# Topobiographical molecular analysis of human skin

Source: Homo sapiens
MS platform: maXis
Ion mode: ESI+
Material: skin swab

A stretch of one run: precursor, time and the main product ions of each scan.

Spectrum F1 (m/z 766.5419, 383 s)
143.108 | 76,
191.141 | 76,
245.197 | 84,
247.206 | 76,
275.872 | 80,
278.859 | 76,
283.258 | 80,
291.229 | 84,
326.668 | 91,
358.167 | 87,
385.286 | 160,
465.246 | 87,
480.912 | 76,
536.255 | 95,
587.724 | 80,
607.882 | 76,
749.502 | 146,
749.971 | 95,
750.506 | 87,
763.500 | 102,
763.536 | 105,
766.532 | 1000

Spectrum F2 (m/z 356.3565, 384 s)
91.056 | 37,
94.065 | 43,
97.968 | 41,
105.035 | 76,
119.047 | 71,
157.153 | 35,
161.098 | 52,
163.075 | 169,
163.146 | 35,
165.074 | 41,
166.074 | 45,
177.097 | 39,
267.278 | 37,
309.333 | 50,
312.109 | 35,
326.334 | 35,
337.273 | 39,
338.177 | 39,
338.341 | 1000,
339.345 | 164,
341.332 | 41,
354.263 | 43

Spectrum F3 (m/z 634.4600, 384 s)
93.070 | 83,
119.089 | 73,
131.079 | 73,
177.107 | 125,
255.152 | 83,
257.109 | 76,
265.254 | 76,
292.117 | 79,
312.372 | 76,
314.865 | 83,
321.213 | 99,
337.109 | 291,
337.236 | 83,
338.122 | 125,
339.157 | 96,
339.214 | 86,
363.204 | 83,
386.235 | 83,
573.391 | 83,
617.424 | 234,
618.424 | 208,
634.454 | 1000

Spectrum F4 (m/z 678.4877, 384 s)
102.071 | 250,
125.065 | 239,
129.065 | 250,
133.087 | 761,
141.115 | 272,
177.117 | 663,
178.113 | 239,
181.085 | 239,
247.209 | 348,
323.252 | 250,
323.314 | 359,
337.105 | 489,
365.136 | 848,
366.139 | 445,
369.177 | 359,
371.216 | 250,
467.344 | 250,
538.264 | 261,
656.441 | 272,
661.448 | 1000,
662.453 | 565,
663.431 | 261

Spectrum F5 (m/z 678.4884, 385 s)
121.062 | 119,
135.085 | 119,
173.132 | 124,
175.100 | 129,
177.123 | 105,
247.208 | 167,
267.231 | 109,
298.238 | 105,
309.190 | 124,
337.103 | 514,
337.826 | 129,
338.105 | 186,
365.134 | 1000,
365.199 | 109,
366.139 | 262,
369.168 | 195,
381.215 | 105,
533.781 | 109,
536.209 | 109,
617.411 | 138,
661.455 | 405,
662.452 | 386

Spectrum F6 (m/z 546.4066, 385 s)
115.093 | 104,
127.152 | 88,
133.087 | 133,
133.119 | 88,
135.097 | 100,
135.117 | 92,
147.122 | 96,
191.111 | 92,
211.134 | 96,
233.075 | 142,
239.161 | 104,
241.148 | 96,
247.204 | 121,
291.233 | 196,
337.114 | 117,
341.193 | 100,
403.233 | 296,
467.342 | 92,
529.376 | 542,
530.374 | 500,
530.575 | 104,
546.401 | 1000

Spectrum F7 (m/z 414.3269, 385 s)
104.012 | 69,
121.064 | 73,
133.081 | 73,
149.128 | 69,
153.058 | 76,
160.118 | 69,
165.092 | 87,
177.110 | 87,
205.061 | 73,
209.112 | 131,
245.187 | 80,
271.153 | 1000,
272.159 | 116,
292.236 | 76,
295.132 | 80,
295.241 | 76,
352.788 | 80,
369.165 | 105,
382.198 | 80,
387.189 | 84,
389.257 | 73,
397.295 | 334

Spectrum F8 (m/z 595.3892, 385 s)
155.071 | 1000,
180.123 | 465,
209.120 | 651,
222.137 | 535,
243.123 | 349,
243.149 | 488,
298.166 | 442,
318.928 | 465,
337.253 | 488,
372.247 | 442,
375.195 | 442,
461.180 | 512,
487.346 | 465,
509.267 | 698,
523.279 | 442,
563.843 | 442,
592.438 | 372,
593.340 | 442,
593.416 | 605,
593.870 | 512

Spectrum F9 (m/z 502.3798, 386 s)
94.080 | 61,
104.060 | 52,
121.065 | 52,
133.082 | 111,
145.096 | 57,
147.085 | 54,
177.113 | 52,
190.024 | 61,
221.135 | 68,
291.231 | 80,
335.257 | 73,
359.206 | 281,
360.210 | 179,
361.205 | 57,
407.334 | 97,
458.164 | 61,
467.805 | 59,
485.346 | 1000,
486.348 | 175,
487.351 | 125,
500.376 | 54,
502.374 | 403

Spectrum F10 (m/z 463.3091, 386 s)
97.065 | 44,
106.047 | 44,
123.080 | 42,
137.105 | 54,
163.151 | 38,
166.090 | 50,
166.131 | 40,
175.131 | 104,
177.108 | 44,
189.165 | 38,
197.114 | 38,
207.949 | 46,
211.124 | 46,
273.181 | 44,
275.027 | 44,
331.187 | 44,
331.882 | 48,
359.221 | 40,
370.883 | 46,
377.205 | 40,
404.358 | 44,
463.303 | 1000

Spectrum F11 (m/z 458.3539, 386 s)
117.083 | 82,
121.069 | 78,
132.821 | 90,
133.021 | 82,
133.085 | 184,
153.075 | 82,
185.048 | 86,
209.973 | 82,
227.131 | 82,
231.146 | 102,
233.076 | 94,
265.990 | 86,
271.158 | 94,
291.226 | 113,
302.023 | 86,
315.182 | 1000,
316.185 | 379,
369.167 | 137,
441.319 | 809,
442.322 | 270,
456.323 | 98,
458.348 | 379

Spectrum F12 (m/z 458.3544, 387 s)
91.054 | 42,
103.054 | 68,
119.085 | 48,
121.063 | 70,
133.087 | 83,
134.089 | 45,
147.084 | 38,
165.090 | 105,
177.114 | 55,
210.122 | 40,
253.148 | 55,
291.232 | 166,
315.180 | 1000,
316.181 | 216,
317.181 | 83,
327.265 | 40,
335.255 | 58,
441.320 | 608,
442.327 | 78,
455.205 | 42,
456.330 | 48,
458.350 | 96

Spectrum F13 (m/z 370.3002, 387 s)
91.056 | 82,
93.074 | 96,
121.064 | 220,
128.986 | 67,
165.090 | 248,
166.103 | 71,
175.147 | 71,
220.139 | 82,
227.128 | 1000,
228.132 | 199,
240.861 | 85,
247.201 | 74,
293.076 | 71,
324.328 | 291,
325.329 | 142,
326.335 | 74,
331.234 | 99,
335.051 | 89,
340.375 | 78,
341.205 | 82,
368.141 | 85,
368.423 | 142

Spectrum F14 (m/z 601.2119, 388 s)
95.089 | 63,
105.037 | 49,
114.104 | 51,
167.109 | 49,
176.981 | 51,
177.114 | 122,
215.173 | 51,
218.123 | 49,
225.089 | 56,
232.132 | 54,
233.080 | 68,
252.151 | 61,
320.738 | 54,
365.133 | 88,
441.779 | 56,
454.773 | 68,
504.833 | 66,
559.711 | 56,
568.522 | 56,
593.927 | 56,
596.384 | 90,
601.206 | 1000

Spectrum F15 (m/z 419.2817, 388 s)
92.057 | 276,
105.032 | 238,
128.145 | 181,
142.054 | 190,
148.995 | 219,
163.075 | 1000,
163.151 | 219,
171.108 | 190,
179.028 | 190,
187.141 | 190,
234.081 | 181,
239.142 | 200,
241.160 | 238,
243.091 | 200,
261.129 | 190,
269.050 | 209,
281.154 | 276,
297.024 | 181,
319.191 | 181,
335.204 | 229,
375.237 | 229,
417.386 | 257

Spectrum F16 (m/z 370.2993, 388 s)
95.049 | 176,
103.053 | 232,
107.038 | 184,
121.065 | 224,
159.972 | 144,
165.088 | 520,
227.128 | 1000,
228.127 | 152,
291.146 | 208,
324.008 | 152,
324.325 | 840,
325.325 | 456,
325.832 | 184,
345.211 | 152,
353.232 | 160,
368.422 | 200

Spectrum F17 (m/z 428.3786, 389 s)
109.103 | 465,
117.070 | 488,
119.088 | 582,
129.076 | 512,
133.088 | 651,
133.105 | 465,
149.094 | 442,
155.099 | 675,
167.096 | 465,
211.147 | 465,
243.103 | 442,
249.245 | 442,
271.200 | 465,
295.894 | 535,
324.324 | 861,
369.292 | 1000,
371.304 | 465,
393.241 | 488,
413.286 | 488,
425.307 | 465,
426.363 | 512,
426.423 | 465

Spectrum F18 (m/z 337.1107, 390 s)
151.072 | 625,
151.099 | 938,
201.046 | 625,
289.171 | 656,
301.029 | 875,
319.283 | 1000

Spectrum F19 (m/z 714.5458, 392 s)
115.073 | 60,
145.122 | 38,
157.122 | 222,
158.124 | 36,
159.136 | 39,
173.122 | 48,
215.164 | 222,
216.168 | 69,
217.177 | 30,
233.170 | 78,
245.172 | 43,
269.115 | 39,
273.206 | 144,
291.218 | 36,
331.246 | 86,
349.262 | 36,
369.227 | 32,
677.445 | 34,
697.509 | 236,
698.509 | 92,
699.528 | 35,
714.536 | 1000

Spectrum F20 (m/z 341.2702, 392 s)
105.034 | 108,
134.071 | 28,
163.076 | 250,
164.081 | 27,
177.166 | 26,
179.180 | 32,
297.312 | 26,
318.105 | 31,
339.110 | 18,
341.267 | 1000

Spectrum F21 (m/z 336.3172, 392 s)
113.133 | 170,
123.116 | 205,
125.025 | 241,
128.950 | 205,
130.063 | 223,
133.088 | 277,
151.096 | 956,
152.096 | 330,
169.199 | 339,
221.190 | 188,
229.158 | 188,
231.134 | 196,
257.251 | 125,
263.254 | 170,
307.155 | 196,
317.138 | 179,
319.287 | 1000,
320.295 | 259

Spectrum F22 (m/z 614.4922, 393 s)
115.111 | 59,
117.094 | 59,
133.088 | 49,
158.129 | 47,
173.103 | 47,
173.154 | 280,
174.160 | 67,
175.130 | 45,
177.110 | 83,
231.195 | 121,
232.199 | 59,
265.169 | 61,
297.243 | 51,
337.108 | 76,
338.103 | 51,
457.261 | 47,
498.013 | 57,
597.456 | 199,
598.459 | 120,
599.461 | 77,
612.464 | 72,
614.485 | 1000

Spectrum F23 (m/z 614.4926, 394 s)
101.098 | 34,
115.112 | 76,
117.092 | 51,
173.154 | 428,
174.157 | 48,
177.112 | 27,
231.197 | 222,
232.198 | 57,
233.176 | 35,
234.173 | 30,
249.205 | 24,
289.238 | 47,
290.241 | 35,
291.218 | 36,
337.104 | 27,
347.278 | 55,
348.274 | 23,
415.255 | 27,
597.456 | 185,
598.463 | 89,
599.462 | 52,
614.483 | 1000

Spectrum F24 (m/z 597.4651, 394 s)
115.111 | 312,
141.167 | 73,
159.139 | 118,
161.131 | 86,
173.153 | 1000,
174.156 | 99,
175.133 | 236,
189.132 | 73,
205.149 | 76,
221.137 | 80,
231.196 | 570,
233.175 | 76,
251.183 | 73,
271.226 | 80,
276.229 | 76,
289.238 | 166,
309.225 | 111,
318.123 | 76,
415.256 | 102,
422.136 | 92,
517.365 | 248,
597.462 | 217

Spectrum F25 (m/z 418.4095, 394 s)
101.058 | 46,
105.067 | 50,
119.086 | 44,
121.101 | 46,
133.087 | 77,
135.083 | 46,
149.026 | 82,
158.102 | 44,
184.083 | 46,
185.127 | 75,
187.111 | 65,
198.223 | 48,
199.128 | 50,
199.148 | 50,
200.237 | 349,
203.144 | 257,
219.173 | 1000,
220.179 | 119,
221.171 | 46,
398.681 | 61,
416.075 | 50,
416.255 | 50

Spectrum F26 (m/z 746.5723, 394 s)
91.062 | 54,
145.068 | 41,
161.116 | 60,
199.128 | 54,
210.120 | 75,
216.170 | 41,
306.118 | 49,
332.197 | 41,
355.212 | 43,
361.728 | 75,
377.444 | 52,
386.747 | 60,
428.969 | 45,
446.215 | 49,
479.048 | 49,
729.542 | 191,
730.538 | 90,
731.547 | 67,
742.596 | 43,
743.595 | 88,
744.592 | 52,
746.562 | 1000

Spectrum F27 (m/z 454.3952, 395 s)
133.085 | 26,
137.132 | 33,
143.113 | 29,
148.096 | 33,
159.101 | 30,
164.105 | 27,
188.124 | 34,
221.140 | 37,
225.128 | 27,
247.209 | 30,
263.102 | 42,
263.183 | 29,
289.168 | 30,
352.206 | 27,
385.165 | 33,
395.314 | 88,
402.944 | 39,
404.854 | 27,
440.689 | 30,
441.336 | 30,
450.783 | 32,
454.389 | 1000

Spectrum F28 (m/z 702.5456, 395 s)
124.085 | 61,
133.086 | 81,
157.076 | 61,
157.122 | 481,
158.125 | 195,
175.144 | 104,
177.109 | 66,
215.167 | 94,
216.166 | 172,
228.019 | 56,
273.207 | 114,
274.214 | 66,
309.228 | 81,
321.262 | 63,
332.248 | 81,
365.131 | 129,
503.320 | 84,
605.432 | 306,
685.510 | 223,
686.517 | 78,
698.524 | 66,
702.537 | 1000

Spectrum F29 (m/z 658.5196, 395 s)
111.116 | 35,
115.076 | 40,
133.087 | 64,
135.118 | 39,
190.123 | 44,
221.140 | 52,
233.175 | 47,
265.172 | 40,
269.180 | 40,
283.259 | 74,
285.881 | 39,
331.867 | 39,
345.219 | 39,
459.287 | 91,
460.288 | 49,
561.391 | 72,
607.250 | 40,
641.486 | 141,
642.487 | 77,
643.479 | 71,
656.487 | 47,
658.511 | 1000

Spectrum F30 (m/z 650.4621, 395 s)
103.057 | 50,
124.082 | 50,
137.094 | 37,
157.094 | 34,
177.118 | 37,
183.119 | 74,
272.160 | 39,
283.264 | 44,
298.162 | 37,
309.200 | 35,
337.107 | 119,
356.172 | 39,
365.145 | 60,
549.327 | 35,
594.176 | 39,
629.482 | 64,
646.487 | 90,
647.501 | 73,
648.058 | 35,
648.342 | 46,
648.465 | 48,
650.454 | 1000

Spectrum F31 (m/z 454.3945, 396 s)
102.066 | 68,
131.067 | 51,
133.085 | 44,
146.087 | 49,
147.114 | 47,
149.063 | 93,
155.101 | 68,
169.197 | 56,
176.014 | 47,
177.117 | 82,
228.923 | 47,
275.275 | 47,
284.169 | 54,
285.222 | 47,
308.837 | 44,
319.699 | 54,
352.713 | 47,
388.983 | 44,
421.351 | 56,
434.073 | 49,
452.401 | 49,
454.388 | 1000

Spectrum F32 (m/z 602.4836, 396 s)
117.089 | 32,
133.086 | 72,
177.111 | 78,
221.139 | 38,
223.154 | 23,
257.246 | 88,
258.253 | 25,
265.166 | 33,
301.273 | 48,
309.189 | 26,
415.253 | 57,
495.388 | 22,
583.440 | 537,
584.443 | 162,
585.447 | 33,
600.466 | 1000

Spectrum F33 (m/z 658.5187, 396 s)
133.086 | 74,
141.162 | 46,
195.117 | 55,
221.077 | 46,
226.218 | 60,
245.138 | 46,
249.157 | 46,
251.081 | 51,
271.259 | 46,
283.260 | 125,
309.190 | 76,
337.110 | 88,
408.795 | 46,
466.215 | 48,
481.299 | 51,
546.246 | 48,
554.422 | 48,
555.040 | 48,
561.160 | 51,
641.483 | 243,
642.485 | 185,
658.511 | 1000

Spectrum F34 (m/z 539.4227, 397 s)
117.090 | 246,
133.086 | 1000,
134.090 | 140,
151.095 | 126,
169.195 | 385,
177.112 | 940,
178.115 | 163,
195.118 | 130,
213.219 | 173,
221.136 | 352,
257.247 | 691,
258.251 | 163,
265.163 | 262,
266.169 | 126,
283.173 | 173,
301.273 | 435,
302.273 | 143,
309.191 | 146,
371.231 | 392,
372.230 | 196,
437.775 | 143,
439.255 | 140

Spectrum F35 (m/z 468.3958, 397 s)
133.085 | 154,
177.111 | 104,
195.121 | 25,
213.221 | 85,
214.228 | 30,
221.137 | 40,
239.151 | 24,
243.146 | 26,
257.247 | 140,
258.251 | 40,
265.165 | 36,
283.176 | 331,
284.177 | 48,
301.276 | 71,
302.280 | 26,
362.219 | 36,
363.309 | 31,
407.330 | 32,
408.345 | 24,
451.363 | 1000,
452.366 | 233,
453.370 | 57

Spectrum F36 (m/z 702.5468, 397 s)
124.082 | 252,
133.084 | 1000,
144.076 | 215,
158.123 | 327,
166.982 | 206,
175.134 | 196,
177.111 | 383,
211.034 | 196,
216.174 | 215,
221.137 | 421,
287.187 | 234,
288.860 | 234,
315.292 | 196,
316.295 | 206,
331.968 | 196,
353.219 | 234,
365.139 | 252,
371.230 | 234,
395.222 | 215,
503.310 | 308,
685.506 | 654,
686.520 | 290

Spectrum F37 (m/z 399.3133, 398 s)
105.034 | 423,
121.066 | 385,
189.143 | 423,
195.106 | 423,
198.907 | 423,
226.128 | 423,
247.246 | 404,
259.163 | 365,
270.084 | 442,
292.946 | 365,
296.297 | 365,
311.252 | 404,
325.871 | 365,
339.252 | 250,
397.289 | 1000

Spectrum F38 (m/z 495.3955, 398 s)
113.134 | 99,
133.086 | 1000,
134.092 | 62,
166.089 | 67,
169.194 | 102,
175.098 | 73,
177.112 | 398,
178.116 | 113,
186.122 | 70,
213.220 | 188,
221.138 | 321,
239.148 | 220,
244.159 | 67,
257.249 | 329,
301.274 | 366,
327.201 | 325,
328.204 | 98,
407.332 | 74,
451.359 | 138,
486.321 | 95,
486.836 | 62,
495.389 | 580

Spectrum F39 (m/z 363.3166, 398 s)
107.034 | 66,
109.099 | 60,
111.108 | 85,
128.154 | 66,
133.086 | 733,
151.100 | 63,
163.077 | 76,
177.113 | 223,
177.168 | 60,
195.122 | 1000,
196.127 | 60,
207.050 | 69,
213.214 | 120,
257.253 | 104,
287.022 | 63,
297.233 | 63,
301.029 | 72,
301.188 | 63,
301.272 | 85,
332.153 | 76,
334.196 | 72,
363.311 | 613

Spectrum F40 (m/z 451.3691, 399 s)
117.090 | 83,
133.087 | 1000,
134.088 | 109,
146.093 | 88,
169.195 | 194,
170.198 | 120,
177.113 | 926,
178.117 | 90,
195.122 | 85,
213.220 | 196,
221.140 | 134,
232.128 | 99,
239.150 | 90,
257.248 | 231,
283.177 | 804,
284.176 | 203,
301.272 | 150,
302.274 | 69,
327.202 | 90,
351.701 | 120,
407.339 | 194,
451.362 | 490

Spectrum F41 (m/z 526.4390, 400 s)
105.075 | 56,
133.084 | 146,
135.099 | 52,
155.099 | 59,
173.152 | 92,
177.113 | 178,
221.138 | 124,
222.147 | 54,
231.197 | 85,
265.166 | 106,
271.261 | 131,
301.177 | 54,
315.286 | 85,
319.223 | 61,
327.201 | 314,
328.207 | 129,
486.149 | 54,
489.253 | 54,
504.324 | 56,
509.405 | 1000,
510.407 | 139,
511.406 | 124

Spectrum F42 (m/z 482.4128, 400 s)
117.092 | 122,
128.988 | 59,
133.086 | 219,
146.106 | 78,
175.136 | 122,
177.112 | 114,
183.211 | 78,
221.133 | 70,
233.175 | 114,
239.147 | 68,
271.262 | 200,
273.947 | 68,
283.175 | 535,
284.175 | 143,
313.194 | 62,
315.291 | 70,
384.250 | 59,
429.096 | 65,
465.378 | 1000,
465.524 | 59,
466.382 | 435,
467.386 | 59

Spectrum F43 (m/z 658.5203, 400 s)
103.033 | 225,
133.085 | 496,
141.115 | 264,
144.076 | 186,
147.118 | 178,
221.139 | 248,
222.149 | 186,
223.155 | 194,
240.115 | 202,
271.266 | 233,
283.263 | 256,
297.236 | 248,
327.200 | 302,
341.267 | 752,
342.267 | 217,
353.218 | 186,
361.232 | 217,
422.360 | 256,
459.280 | 333,
641.476 | 1000,
642.490 | 705,
643.492 | 341

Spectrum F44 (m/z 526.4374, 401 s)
113.133 | 84,
115.112 | 79,
133.087 | 398,
141.163 | 60,
155.101 | 65,
173.155 | 197,
174.156 | 65,
177.112 | 288,
221.137 | 94,
265.164 | 79,
271.270 | 58,
283.177 | 98,
297.238 | 74,
309.165 | 67,
309.192 | 144,
315.292 | 153,
327.201 | 420,
328.202 | 94,
436.778 | 58,
509.405 | 1000,
510.409 | 664,
526.431 | 945

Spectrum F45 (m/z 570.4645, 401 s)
111.120 | 53,
133.084 | 124,
146.097 | 57,
177.112 | 168,
199.128 | 46,
221.137 | 64,
227.242 | 60,
265.166 | 91,
287.312 | 49,
297.242 | 97,
309.183 | 124,
354.182 | 53,
371.226 | 397,
381.215 | 57,
453.811 | 55,
472.279 | 49,
490.155 | 55,
538.349 | 51,
545.605 | 62,
553.431 | 755,
554.435 | 216,
570.457 | 1000

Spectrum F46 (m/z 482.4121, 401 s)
117.099 | 82,
133.087 | 210,
175.131 | 108,
177.109 | 290,
183.213 | 99,
195.124 | 102,
204.159 | 77,
215.146 | 74,
227.236 | 159,
233.171 | 68,
245.069 | 65,
265.168 | 74,
271.268 | 105,
283.174 | 784,
284.178 | 97,
292.277 | 71,
315.291 | 97,
435.209 | 97,
465.379 | 1000,
466.382 | 276,
467.378 | 91,
482.405 | 525

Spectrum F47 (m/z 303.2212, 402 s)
95.085 | 54,
99.006 | 47,
107.084 | 44,
109.099 | 44,
111.114 | 89,
117.019 | 56,
125.127 | 73,
145.086 | 1000,
146.090 | 208,
151.109 | 59,
154.093 | 68,
155.077 | 47,
177.153 | 49,
187.147 | 47,
190.880 | 47,
201.151 | 194,
201.868 | 52,
221.154 | 52,
245.063 | 47,
247.159 | 52,
269.286 | 80,
280.871 | 49

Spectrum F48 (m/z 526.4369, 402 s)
113.132 | 80,
125.129 | 80,
133.085 | 345,
134.090 | 87,
147.115 | 80,
177.111 | 202,
215.135 | 91,
221.137 | 167,
239.151 | 98,
283.175 | 87,
309.197 | 91,
315.290 | 125,
327.200 | 606,
328.207 | 153,
330.225 | 87,
468.136 | 87,
494.293 | 112,
509.407 | 972,
510.409 | 579,
511.413 | 91,
524.425 | 115,
526.429 | 1000

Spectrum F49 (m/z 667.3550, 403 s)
126.054 | 81,
175.097 | 77,
215.111 | 77,
278.165 | 88,
283.264 | 172,
284.263 | 81,
325.198 | 845,
326.196 | 109,
327.204 | 141,
342.281 | 77,
351.251 | 85,
365.134 | 1000,
366.141 | 243,
369.263 | 77,
383.964 | 77,
415.751 | 88,
462.774 | 88,
630.859 | 85,
659.956 | 85,
663.462 | 672,
664.469 | 820,
665.468 | 208

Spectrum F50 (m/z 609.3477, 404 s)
118.099 | 41,
124.080 | 41,
128.087 | 34,
155.094 | 36,
178.061 | 36,
210.122 | 34,
248.126 | 32,
265.163 | 32,
267.997 | 32,
271.255 | 47,
305.245 | 32,
309.050 | 39,
309.274 | 44,
315.287 | 36,
325.122 | 39,
337.106 | 42,
393.868 | 36,
426.292 | 44,
588.375 | 34,
597.455 | 146,
607.367 | 41,
609.339 | 1000

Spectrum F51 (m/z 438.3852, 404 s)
127.151 | 45,
133.085 | 221,
151.095 | 39,
153.052 | 48,
155.100 | 64,
177.112 | 145,
183.208 | 59,
195.121 | 77,
196.123 | 52,
203.064 | 39,
221.141 | 125,
227.235 | 43,
239.149 | 975,
240.150 | 154,
284.142 | 43,
296.828 | 39,
340.708 | 45,
360.118 | 45,
415.248 | 43,
421.353 | 1000,
422.350 | 162,
423.355 | 66

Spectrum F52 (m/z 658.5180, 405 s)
133.086 | 100,
177.110 | 30,
183.217 | 33,
271.264 | 40,
272.258 | 39,
309.184 | 47,
315.284 | 33,
316.309 | 27,
326.198 | 29,
327.204 | 33,
338.400 | 38,
366.135 | 29,
385.177 | 27,
393.209 | 27,
397.241 | 39,
459.283 | 85,
548.814 | 29,
597.445 | 37,
641.484 | 303,
642.490 | 129,
643.490 | 53,
658.509 | 1000

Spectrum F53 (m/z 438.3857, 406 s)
113.130 | 43,
127.146 | 31,
133.085 | 347,
151.096 | 71,
177.112 | 143,
183.213 | 52,
195.124 | 58,
201.097 | 31,
221.138 | 46,
227.236 | 40,
239.149 | 913,
240.151 | 162,
271.262 | 63,
274.184 | 31,
315.290 | 44,
333.288 | 37,
355.285 | 85,
356.281 | 40,
421.353 | 1000,
422.355 | 311,
423.336 | 41,
423.366 | 39

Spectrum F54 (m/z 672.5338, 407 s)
105.032 | 96,
133.086 | 134,
139.054 | 100,
146.102 | 130,
155.099 | 100,
173.155 | 284,
174.163 | 105,
175.133 | 100,
177.112 | 142,
207.774 | 138,
221.143 | 113,
231.196 | 172,
295.699 | 113,
352.239 | 125,
369.246 | 96,
460.199 | 109,
481.254 | 105,
514.348 | 105,
597.444 | 134,
655.491 | 117,
656.508 | 176,
672.525 | 1000

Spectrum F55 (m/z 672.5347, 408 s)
102.070 | 137,
115.111 | 310,
117.091 | 210,
124.077 | 83,
133.087 | 143,
134.095 | 103,
149.082 | 80,
168.105 | 80,
173.153 | 280,
177.111 | 153,
222.143 | 83,
231.198 | 263,
232.201 | 110,
283.257 | 113,
289.239 | 253,
330.200 | 80,
347.285 | 87,
371.741 | 90,
410.675 | 93,
655.492 | 217,
656.508 | 127,
672.525 | 1000

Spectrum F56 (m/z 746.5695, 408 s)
133.084 | 58,
141.160 | 33,
148.055 | 33,
169.106 | 35,
175.095 | 34,
177.113 | 64,
183.213 | 33,
218.102 | 34,
221.143 | 31,
243.147 | 37,
267.180 | 35,
270.850 | 40,
326.159 | 38,
353.214 | 57,
372.378 | 51,
485.288 | 41,
547.327 | 49,
584.812 | 33,
607.377 | 34,
729.533 | 160,
730.539 | 48,
746.561 | 1000

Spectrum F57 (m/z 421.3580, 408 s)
111.005 | 253,
112.013 | 126,
117.989 | 133,
129.017 | 229,
133.086 | 548,
135.093 | 193,
139.001 | 175,
151.098 | 126,
157.014 | 217,
185.082 | 410,
213.079 | 223,
217.033 | 175,
239.148 | 1000,
259.153 | 548,
269.183 | 145,
273.095 | 319,
315.275 | 133,
361.222 | 175,
362.223 | 199,
402.242 | 247,
419.005 | 181,
421.358 | 241

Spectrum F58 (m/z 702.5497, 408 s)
89.062 | 128,
111.072 | 161,
133.087 | 411,
163.078 | 128,
175.100 | 139,
177.047 | 133,
178.114 | 133,
243.150 | 122,
262.815 | 178,
271.265 | 233,
292.188 | 122,
296.188 | 122,
350.879 | 128,
353.216 | 161,
365.137 | 250,
372.387 | 167,
503.308 | 178,
641.707 | 139,
663.423 | 133,
685.510 | 1000,
686.520 | 461,
687.509 | 139

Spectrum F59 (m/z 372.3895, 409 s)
105.070 | 44,
109.102 | 90,
122.966 | 48,
154.014 | 40,
264.248 | 44,
277.294 | 42,
283.181 | 50,
288.101 | 50,
319.333 | 75,
325.328 | 65,
336.363 | 96,
337.278 | 59,
338.363 | 52,
347.031 | 42,
354.205 | 46,
354.291 | 44,
354.372 | 1000,
355.377 | 547,
356.382 | 59,
369.382 | 78,
370.296 | 46,
370.383 | 94

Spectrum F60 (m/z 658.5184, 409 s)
115.112 | 34,
117.089 | 29,
133.084 | 33,
143.068 | 25,
173.152 | 51,
177.114 | 49,
183.210 | 28,
221.135 | 32,
231.188 | 34,
232.203 | 31,
265.162 | 41,
309.190 | 33,
315.284 | 26,
353.212 | 32,
371.220 | 28,
441.260 | 28,
459.279 | 36,
460.278 | 42,
641.483 | 204,
642.483 | 92,
655.499 | 27,
658.510 | 1000

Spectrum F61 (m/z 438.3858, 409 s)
113.139 | 68,
117.094 | 46,
133.000 | 50,
133.086 | 212,
141.162 | 52,
177.110 | 153,
178.114 | 75,
183.212 | 77,
184.213 | 46,
195.125 | 77,
205.899 | 48,
221.136 | 48,
239.149 | 884,
240.150 | 114,
243.106 | 50,
266.178 | 46,
315.290 | 64,
397.246 | 52,
421.350 | 1000,
422.356 | 200,
423.362 | 148,
438.385 | 102

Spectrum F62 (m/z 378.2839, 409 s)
117.090 | 246,
121.106 | 134,
127.146 | 123,
133.084 | 145,
140.827 | 129,
157.123 | 168,
158.127 | 129,
175.134 | 112,
195.122 | 1000,
196.121 | 106,
233.174 | 106,
277.145 | 117,
281.244 | 151,
291.216 | 307,
310.905 | 117,
330.893 | 112,
348.911 | 123,
363.317 | 106,
367.266 | 117

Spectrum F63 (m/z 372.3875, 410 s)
106.086 | 59,
111.078 | 59,
111.116 | 77,
116.928 | 62,
128.902 | 59,
163.009 | 59,
176.024 | 62,
177.110 | 59,
184.942 | 56,
254.251 | 59,
273.217 | 68,
286.022 | 62,
310.348 | 118,
329.203 | 77,
332.236 | 56,
336.359 | 74,
337.366 | 74,
353.318 | 98,
354.373 | 1000,
355.374 | 325,
369.387 | 98,
370.387 | 101
